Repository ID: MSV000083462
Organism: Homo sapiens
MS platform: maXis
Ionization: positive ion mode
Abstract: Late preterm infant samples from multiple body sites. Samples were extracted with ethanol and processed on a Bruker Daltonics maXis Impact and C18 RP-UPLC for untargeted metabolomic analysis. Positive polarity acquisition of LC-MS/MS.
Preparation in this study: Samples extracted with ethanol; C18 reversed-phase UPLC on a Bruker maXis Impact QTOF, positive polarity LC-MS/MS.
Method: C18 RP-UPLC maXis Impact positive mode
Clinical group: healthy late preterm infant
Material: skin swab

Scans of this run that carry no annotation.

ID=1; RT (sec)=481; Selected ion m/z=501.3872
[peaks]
501.388:100,
499.387:8,
433.209:2,
261.122:2

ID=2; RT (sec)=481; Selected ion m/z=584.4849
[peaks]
133.089:100,
371.232:32,
89.062:30,
177.116:20,
567.458:17,
582.384:13,
569.478:13,
581.402:12,
395.215:12,
125.095:12

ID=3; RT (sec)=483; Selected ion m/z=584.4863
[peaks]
133.088:100,
267.163:42,
89.063:36,
483.376:36,
484.388:28,
189.118:27

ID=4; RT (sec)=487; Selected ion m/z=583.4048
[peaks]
583.404:100,
581.374:6,
267.162:6,
483.377:5,
580.401:5,
133.091:3,
337.111:3,
151.107:3

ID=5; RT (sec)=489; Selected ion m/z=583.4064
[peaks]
583.404:100,
313.209:5,
337.110:5,
581.396:5,
133.088:5,
267.166:5,
483.379:5,
227.131:4,
117.093:4,
580.367:4,
264.002:4

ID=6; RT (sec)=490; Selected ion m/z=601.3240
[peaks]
601.324:100,
315.103:38,
545.260:19,
527.252:13,
259.038:12,
499.258:12,
471.186:12,
179.071:11,
316.107:5,
546.261:5,
528.253:4,
443.189:4,
501.276:4,
500.258:3,
365.143:3,
445.206:2,
177.033:2,
472.186:2

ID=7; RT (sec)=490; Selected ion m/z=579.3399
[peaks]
263.000:100,
180.993:34,
235.004:28,
244.991:18,
319.063:17,
264.003:9,
162.983:8,
219.009:8,
199.005:8,
375.129:7,
449.204:7,
152.998:6,
237.058:6,
216.995:6,
393.138:5,
145.009:4,
293.115:3,
236.009:3

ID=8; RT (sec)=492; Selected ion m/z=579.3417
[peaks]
263.000:100,
180.993:56,
235.005:42,
244.989:21,
319.064:17,
199.004:10,
152.999:9,
264.004:9,
216.994:8,
237.056:8,
449.203:8,
162.983:8,
219.010:7,
393.142:7,
375.130:6,
281.014:4,
293.123:4,
291.068:3

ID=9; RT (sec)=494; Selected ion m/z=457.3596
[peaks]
457.361:100,
199.027:10,
197.014:7,
127.042:7,
109.105:6,
455.353:6

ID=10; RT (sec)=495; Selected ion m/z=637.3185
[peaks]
581.255:100,
637.319:36,
582.258:34,
393.093:32,
525.190:30,
337.030:25,
526.192:11,
469.126:8,
147.120:7,
394.099:7,
325.204:7,
337.115:5,
338.035:5,
583.264:5,
239.051:4

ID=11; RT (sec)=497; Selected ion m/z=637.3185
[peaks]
581.255:100,
393.092:39,
582.257:36,
637.316:34,
525.193:33,
337.030:31,
325.207:16,
394.099:12,
337.115:12,
147.119:8,
526.191:7,
635.449:6,
469.131:6,
239.051:5,
295.117:5,
583.259:4,
338.033:4,
559.439:4

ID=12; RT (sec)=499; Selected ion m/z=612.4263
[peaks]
612.425:100,
317.175:8,
610.423:5,
609.428:4,
283.265:4,
267.159:3,
337.113:2,
609.918:2

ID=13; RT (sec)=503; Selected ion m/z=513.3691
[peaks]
511.359:100,
175.119:59,
191.187:44,
453.351:43

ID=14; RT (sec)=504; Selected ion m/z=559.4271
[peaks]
559.428:100,
557.350:3,
557.402:3,
235.135:3,
261.153:2

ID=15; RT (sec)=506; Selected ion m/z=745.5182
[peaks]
745.519:100,
337.112:15,
365.149:10

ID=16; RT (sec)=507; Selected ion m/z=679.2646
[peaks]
365.143:100,
337.111:54,
366.145:26,
338.113:11

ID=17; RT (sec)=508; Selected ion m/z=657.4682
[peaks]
657.469:100,
655.455:4,
337.106:3,
339.117:3,
338.118:3

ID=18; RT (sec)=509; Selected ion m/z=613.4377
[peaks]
613.440:100,
611.415:43,
611.917:28,
317.176:11,
337.112:3

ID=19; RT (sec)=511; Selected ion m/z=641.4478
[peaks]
641.445:100,
325.204:16,
337.110:13,
639.389:4,
639.442:4,
326.206:3,
117.095:2

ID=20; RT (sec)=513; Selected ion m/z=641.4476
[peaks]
641.446:100,
325.205:11,
337.112:10,
338.119:4,
639.419:4,
365.142:3,
305.161:2,
447.298:2,
175.136:2

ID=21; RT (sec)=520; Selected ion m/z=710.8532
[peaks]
365.142:100,
366.146:24,
707.523:15,
708.507:11,
337.111:9,
166.133:7,
708.429:7,
108.087:6,
233.174:5,
99.084:5

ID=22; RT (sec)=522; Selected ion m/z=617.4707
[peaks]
617.469:100,
540.015:50,
558.024:18,
477.999:17,
393.977:9,
476.003:9,
413.981:8,
455.994:8,
351.968:6,
457.993:5,
415.977:4,
331.959:4,
615.447:3,
317.176:3,
395.973:2,
333.958:2,
125.993:2,
269.938:2

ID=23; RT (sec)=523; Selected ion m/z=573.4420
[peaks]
573.444:100,
337.110:5,
261.113:4,
365.145:3,
571.428:1

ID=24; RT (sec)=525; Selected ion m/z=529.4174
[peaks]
529.415:100,
527.350:1

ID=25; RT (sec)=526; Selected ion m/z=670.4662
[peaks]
670.465:100,
667.425:4,
365.140:2,
325.200:2,
667.513:2,
337.109:2,
668.478:2,
668.426:1,
621.430:1,
447.295:1,
313.204:1,
668.535:1

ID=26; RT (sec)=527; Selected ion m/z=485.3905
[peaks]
485.390:100

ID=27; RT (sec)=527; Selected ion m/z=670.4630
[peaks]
670.466:100,
365.141:2,
407.211:2,
447.301:2,
325.201:2,
667.409:2,
668.414:1,
331.212:1,
117.095:1

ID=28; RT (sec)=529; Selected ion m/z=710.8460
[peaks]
365.142:100,
366.144:26,
108.088:19,
707.497:19,
117.092:10,
137.108:9,
447.306:6,
563.388:6,
115.078:5,
166.132:5,
233.182:5,
389.255:5,
186.126:5,
175.137:5,
195.154:5,
708.509:5

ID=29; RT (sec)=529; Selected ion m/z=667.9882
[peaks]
365.141:100,
665.488:95,
664.463:92,
337.112:66,
326.204:55,
117.093:55,
447.304:51,
325.203:47

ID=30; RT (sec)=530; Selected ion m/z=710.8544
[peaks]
365.141:100,
366.143:33,
707.492:9,
505.348:9,
337.108:9,
367.154:8,
175.134:8,
233.180:7,
117.092:7,
708.496:7,
447.300:6,
87.045:6,
108.088:6,
679.466:5,
487.339:5,
166.129:5,
137.109:5,
707.415:4

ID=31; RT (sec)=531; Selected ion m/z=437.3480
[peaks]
437.348:100,
287.242:5,
419.331:4,
137.135:1,
187.151:1,
215.148:1,
123.118:1,
235.169:1,
147.118:1,
213.134:1,
233.193:1,
191.181:1,
203.180:1,
109.103:1,
149.094:1,
281.196:1,
133.100:1,
189.133:1

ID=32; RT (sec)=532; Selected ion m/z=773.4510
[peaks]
459.331:100,
460.336:31,
337.110:22,
461.341:6,
338.115:5

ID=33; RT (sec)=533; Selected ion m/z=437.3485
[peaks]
437.348:100,
149.099:9,
287.240:7,
135.119:6,
423.371:5,
175.153:5,
215.182:5,
133.104:5,
273.228:5,
233.191:4,
123.118:4,
269.234:4,
235.166:4,
95.086:4,
135.081:4,
109.104:3,
149.134:3,
121.104:3

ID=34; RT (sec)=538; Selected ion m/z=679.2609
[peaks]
365.141:100,
337.110:60,
366.144:26,
338.112:11,
117.093:5,
175.136:4,
108.087:4

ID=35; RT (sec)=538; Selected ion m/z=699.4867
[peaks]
699.486:100,
337.109:2,
175.135:2,
117.092:2,
505.348:2,
459.330:2,
447.306:1,
186.132:1,
697.432:1,
696.462:1,
460.338:1,
401.237:1,
679.482:1,
349.191:1,
384.326:1,
389.256:1,
157.125:1

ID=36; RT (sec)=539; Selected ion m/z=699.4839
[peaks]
699.485:100,
117.093:2,
175.136:2,
337.106:2,
389.263:1,
384.326:1,
563.377:1,
621.428:1,
447.302:1,
157.123:1,
115.080:1,
697.489:1,
390.256:1

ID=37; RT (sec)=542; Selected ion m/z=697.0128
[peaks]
384.331:100,
401.360:35,
665.606:25,
447.294:6,
355.306:5,
131.087:5,
337.108:4,
693.472:4,
694.459:4,
175.137:4,
115.079:4,
105.071:4,
385.327:4,
401.302:3

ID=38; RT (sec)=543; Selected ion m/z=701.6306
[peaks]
699.486:100,
384.332:96,
699.989:77,
401.359:48,
698.478:36,
665.606:30,
385.335:29,
698.978:26,
402.363:14,
666.614:12,
355.302:8,
365.139:6,
131.091:3,
356.309:3,
117.094:3,
386.336:3

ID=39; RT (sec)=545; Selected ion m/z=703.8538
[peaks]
384.332:100,
365.141:63,
401.358:41,
665.606:28,
385.335:26,
700.489:22,
402.360:15,
666.610:13,
701.516:13,
366.145:12,
700.989:10,
175.136:10,
117.094:9,
699.990:8,
355.302:7,
99.083:6,
108.086:5,
367.296:4

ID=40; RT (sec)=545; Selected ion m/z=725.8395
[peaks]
725.838:100,
723.610:34,
117.093:7,
409.275:6,
723.412:6,
337.109:6,
438.301:6,
723.485:6,
506.362:5,
186.123:5,
496.848:5,
115.078:5,
438.809:4,
640.410:4

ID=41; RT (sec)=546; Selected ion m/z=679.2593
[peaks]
365.141:100,
337.109:45,
366.144:21,
381.387:15,
338.112:11,
645.640:10,
646.641:4

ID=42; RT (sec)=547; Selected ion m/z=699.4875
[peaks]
384.332:100,
699.483:61,
401.357:49,
665.611:27,
385.337:19,
402.365:14,
666.611:8,
355.303:7,
697.964:6,
337.107:6,
175.133:5,
117.090:5,
115.078:4,
117.069:4,
338.115:4,
697.419:4,
665.522:4

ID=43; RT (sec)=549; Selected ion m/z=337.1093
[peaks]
337.111:100,
111.081:10,
135.120:7,
97.106:7,
121.104:7,
95.085:6,
149.135:6,
139.112:5,
298.307:5

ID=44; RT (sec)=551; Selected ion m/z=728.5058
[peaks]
728.507:100,
725.840:22,
725.504:20,
726.174:16,
726.511:9,
726.840:4,
505.340:2,
679.467:2,
389.255:1,
621.430:1,
233.179:1,
563.380:1,
117.092:1,
175.133:1,
724.982:1,
680.469:1,
186.127:1,
447.293:1

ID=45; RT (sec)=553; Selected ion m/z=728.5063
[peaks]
728.506:100,
725.837:23,
725.504:20,
726.171:17,
726.507:8,
337.110:7,
726.841:3,
389.256:2,
505.339:1,
447.296:1,
563.381:1,
175.135:1,
621.429:1,
725.630:1,
233.177:1,
338.112:1,
390.262:1,
680.473:1

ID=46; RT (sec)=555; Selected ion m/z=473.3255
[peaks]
361.198:100,
305.133:41,
362.198:26,
417.261:18,
249.067:12,
306.137:8,
251.050:7,
418.265:5,
307.116:5,
363.182:4,
473.328:4

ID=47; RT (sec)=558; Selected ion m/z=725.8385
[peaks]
725.839:100,
337.108:9,
723.402:6,
679.476:6,
175.135:5,
117.092:4,
115.078:3,
380.248:3,
389.251:3,
667.348:3

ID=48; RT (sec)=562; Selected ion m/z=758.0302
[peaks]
758.028:100,
756.522:6,
389.261:2,
117.091:2,
563.384:2,
679.462:2,
175.136:1,
505.333:1,
621.427:1,
755.456:1,
447.304:1,
737.526:1,
186.124:1,
564.381:1,
157.106:1,
233.181:1,
337.109:1,
445.242:1

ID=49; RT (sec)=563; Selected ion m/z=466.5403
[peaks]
466.539:100

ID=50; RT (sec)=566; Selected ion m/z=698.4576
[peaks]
698.460:100,
675.462:8,
337.114:8,
401.359:7,
675.974:5,
117.091:5

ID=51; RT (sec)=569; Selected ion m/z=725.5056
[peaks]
725.507:100,
108.088:12,
87.046:9,
157.124:9,
117.092:8,
175.137:7,
447.292:5,
679.475:5,
621.427:5,
389.262:5,
115.078:4

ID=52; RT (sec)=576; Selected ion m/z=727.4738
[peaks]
727.481:100,
725.839:82,
725.507:71,
108.087:12,
679.471:11,
115.077:10,
505.339:9,
175.134:8,
117.090:8,
563.382:8,
233.183:7,
725.285:6,
137.106:5,
704.483:5,
725.582:4,
166.130:4,
447.295:4

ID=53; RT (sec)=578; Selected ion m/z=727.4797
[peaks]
727.479:100,
725.840:97,
725.506:71,
108.087:19,
117.092:15,
175.135:13,
233.175:12,
115.076:9,
87.045:8,
621.425:7,
447.300:7,
166.129:7,
389.253:7,
337.108:7,
679.468:6,
116.082:6,
505.343:6,
563.385:5

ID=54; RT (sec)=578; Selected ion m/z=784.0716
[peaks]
117.094:100,
447.300:72,
505.340:70,
725.836:61,
115.077:58,
337.102:57,
175.133:57,
725.507:50,
679.484:49,
726.174:41,
621.415:37,
389.259:34,
387.242:32,
622.435:31

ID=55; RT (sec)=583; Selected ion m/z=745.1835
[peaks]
745.182:100,
496.830:6,
496.335:5,
175.136:4,
737.512:4,
337.107:4

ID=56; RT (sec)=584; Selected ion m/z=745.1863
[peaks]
745.182:100,
409.269:8,
175.135:8,
438.294:7,
157.128:4,
337.111:4,
417.251:4

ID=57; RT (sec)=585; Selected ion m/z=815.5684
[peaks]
815.569:100,
337.105:3,
563.384:3,
737.511:2,
175.131:2,
505.343:2,
190.906:2,
506.343:1,
447.301:1,
679.473:1,
233.175:1,
389.257:1

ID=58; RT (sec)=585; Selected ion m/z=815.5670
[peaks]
815.568:100,
337.106:2,
563.387:2,
157.109:2,
186.127:2,
505.350:2,
621.422:2,
796.563:2,
447.292:2,
389.252:1,
506.336:1,
737.498:1,
175.136:1,
503.324:1

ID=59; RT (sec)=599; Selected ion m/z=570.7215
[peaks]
570.726:100,
337.110:7,
174.073:4

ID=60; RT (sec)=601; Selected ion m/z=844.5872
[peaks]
844.587:100,
175.137:4,
186.130:2,
157.104:2,
621.434:2,
737.506:2,
842.599:2,
117.095:2
